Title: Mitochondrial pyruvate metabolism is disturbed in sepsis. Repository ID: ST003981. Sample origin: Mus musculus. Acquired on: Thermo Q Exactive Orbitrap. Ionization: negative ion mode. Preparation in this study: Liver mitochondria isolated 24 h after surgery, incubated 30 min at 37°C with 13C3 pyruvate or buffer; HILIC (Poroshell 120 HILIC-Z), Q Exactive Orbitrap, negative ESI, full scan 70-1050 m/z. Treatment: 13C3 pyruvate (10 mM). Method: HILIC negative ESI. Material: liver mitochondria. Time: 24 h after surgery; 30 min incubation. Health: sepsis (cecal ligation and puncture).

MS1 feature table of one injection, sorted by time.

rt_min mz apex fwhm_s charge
1.08 880.044 1.5e6 9 1
1.08 1043.043 1.4e6 7 -
1.08 805.026 7.8e5 6 1
1.08 961.544 6.7e5 7 2
1.08 799.045 6.7e5 9 -
1.08 969.029 6.4e5 7 -
1.08 928.029 6.3e5 7 2
1.08 723.024 4.9e5 6 -
1.08 887.028 4.9e5 7 1
1.10 145.098 2.0e6 13 1
1.10 238.993 6.1e5 29 -
1.10 529.038 5.6e5 14 -
1.11 181.091 5.3e6 11 1
1.11 166.072 2.0e6 16 -
1.11 227.101 1.5e6 13 1
1.11 391.106 6.5e5 13 -
1.11 473.110 6.4e5 10 -
1.12 309.103 5.8e5 15 -
1.13 141.014 1.4e6 9 -
1.13 99.009 1.0e6 5 -
1.13 180.084 6.1e5 5 -
1.18 154.062 2.4e6 7 1
1.18 236.065 9.4e5 7 -
1.18 463.011 6.8e5 21 1
1.19 217.002 2.2e6 23 1
1.19 258.181 4.9e5 10 -
1.21 201.025 2.1e6 25 -
1.21 156.991 1.8e6 32 -
1.21 299.005 1.0e6 21 1
1.21 381.008 8.3e5 22 1
1.22 212.075 1.4e7 8 -
1.28 99.009 1.0e6 9 -
1.34 141.020 7.2e5 3 -
1.38 212.075 1.5e7 3 -
1.41 316.977 1.7e6 23 1
1.41 232.975 1.4e6 20 -
1.42 317.975 3.5e6 23 -
1.42 166.087 2.0e6 31 -
1.42 155.002 8.5e5 25 -
1.42 158.939 6.7e5 10 -
1.42 249.977 5.9e5 26 -
1.43 212.075 1.5e7 9 -
1.46 94.030 1.3e6 48 -
1.47 145.062 8.9e6 2 -
1.48 239.077 1.5e6 7 1
1.48 350.042 1.3e6 3 -
1.48 295.051 1.1e6 4 -
1.48 432.047 8.0e5 3 -
1.48 377.054 7.6e5 3 -
1.48 320.032 6.5e5 3 -
1.48 473.074 6.1e5 6 -
1.48 514.051 5.1e5 3 -
1.48 238.030 5.0e5 3 -
1.49 186.038 7.4e6 3 1
1.49 131.046 6.6e6 3 1
1.49 213.049 3.5e6 4 1
1.49 398.118 2.2e6 4 1
1.49 156.028 1.9e6 3 -
1.49 268.040 1.6e6 3 -
1.49 296.050 1.5e6 4 -
1.49 74.025 9.8e5 4 -
1.49 480.122 9.5e5 4 1
1.49 258.070 8.7e5 3 -
1.49 113.036 7.7e5 4 -
1.49 114.020 7.3e5 7 -
1.49 172.023 5.4e5 3 -
1.49 378.053 5.1e5 4 -
1.49 201.049 4.8e5 2 -
1.50 124.007 1.3e7 2 1
1.50 214.048 1.1e7 3 1
1.50 316.115 1.1e7 3 1
1.50 104.035 9.6e6 3 1
1.50 272.085 3.8e6 3 1
1.50 242.079 2.6e6 4 1
1.50 231.059 1.5e6 3 -
1.50 391.069 1.5e6 5 1
1.50 299.096 1.0e6 3 -
1.50 354.087 6.7e5 3 -
1.50 382.098 6.4e5 3 -
1.50 361.136 6.3e5 3 -
1.50 242.075 6.2e5 3 -
1.50 302.100 5.5e5 3 -
1.50 236.077 5.4e5 3 -
1.50 484.167 4.9e5 3 -
1.51 227.064 1.2e7 4 1
1.51 91.050 9.9e6 3 -
1.51 313.112 3.1e6 2 1
1.51 309.067 3.0e6 5 1
1.51 127.051 2.8e6 3 1
1.51 88.040 2.7e6 3 -
1.51 128.035 2.0e6 5 -
1.51 259.101 1.7e6 3 -
1.51 292.057 1.6e6 3 -
1.51 402.163 1.2e6 3 -
1.51 202.083 1.1e6 3 -
1.51 218.074 8.7e5 3 -
1.51 175.072 8.7e5 4 -
1.51 212.124 8.4e5 3 -
1.51 395.115 7.2e5 3 -
1.51 251.031 6.4e5 3 -
